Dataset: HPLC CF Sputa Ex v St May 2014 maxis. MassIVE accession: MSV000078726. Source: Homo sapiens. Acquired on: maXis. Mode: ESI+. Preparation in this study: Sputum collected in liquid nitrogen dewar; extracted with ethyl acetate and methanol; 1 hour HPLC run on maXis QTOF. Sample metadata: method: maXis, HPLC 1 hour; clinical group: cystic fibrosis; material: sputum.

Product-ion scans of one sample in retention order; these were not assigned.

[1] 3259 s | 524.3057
125.096 = 21
150.983 = 12
155.009 = 26
265.250 = 19
266.250 = 12
339.287 = 100
340.293 = 15
341.301 = 45
352.287 = 13
395.483 = 13

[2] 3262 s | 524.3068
155.012 = 21
173.022 = 46
265.255 = 34
282.919 = 22
330.955 = 21
339.289 = 100
340.299 = 41
341.302 = 35
352.284 = 28
437.200 = 20

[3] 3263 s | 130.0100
116.931 = 100
118.921 = 38

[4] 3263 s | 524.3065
102.124 = 13
126.088 = 13
139.110 = 13
155.011 = 20
247.243 = 12
285.282 = 13
339.290 = 100
340.293 = 38
352.291 = 25
372.008 = 14

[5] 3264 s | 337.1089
134.945 = 40
177.095 = 47
248.989 = 44
276.912 = 69
286.307 = 39
289.147 = 39
294.923 = 74
305.889 = 44
335.213 = 100
337.104 = 94

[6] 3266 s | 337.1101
149.130 = 43
163.086 = 37
179.945 = 42
236.248 = 38
241.120 = 38
254.002 = 40
276.906 = 90
312.936 = 39
335.173 = 55
337.109 = 100

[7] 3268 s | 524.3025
53.995 = 15
155.012 = 21
173.040 = 21
247.241 = 19
269.953 = 14
339.288 = 100
339.333 = 14
340.292 = 20
352.286 = 24
394.836 = 15

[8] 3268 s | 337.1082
169.921 = 45
219.063 = 42
275.156 = 50
286.933 = 46
292.885 = 43
294.923 = 46
307.187 = 46
331.234 = 44
335.220 = 84
337.107 = 100

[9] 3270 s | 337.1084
209.024 = 58
229.053 = 44
258.903 = 44
276.909 = 55
277.909 = 69
277.947 = 45
294.917 = 68
296.916 = 56
312.920 = 57
337.103 = 100

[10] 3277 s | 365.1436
158.971 = 76
300.891 = 99
301.889 = 65
305.868 = 69
307.857 = 82
321.033 = 65
321.112 = 70
325.877 = 84
362.235 = 100
363.168 = 82

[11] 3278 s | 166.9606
116.929 = 83
118.036 = 38
122.944 = 40
125.987 = 84
128.953 = 39
128.980 = 38
130.008 = 100
141.958 = 44
151.970 = 48
163.961 = 48

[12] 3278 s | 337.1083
154.957 = 34
197.943 = 36
198.952 = 35
265.914 = 38
276.910 = 81
288.957 = 43
294.907 = 50
296.982 = 38
333.185 = 44
337.106 = 100

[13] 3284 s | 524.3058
135.127 = 19
173.021 = 19
173.048 = 20
184.071 = 27
199.008 = 21
306.857 = 22
339.290 = 100
340.297 = 25
365.307 = 20
453.944 = 30

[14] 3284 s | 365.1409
127.040 = 27
207.137 = 21
251.123 = 21
288.931 = 29
300.892 = 23
301.896 = 29
304.961 = 21
320.907 = 26
338.900 = 30
365.143 = 100
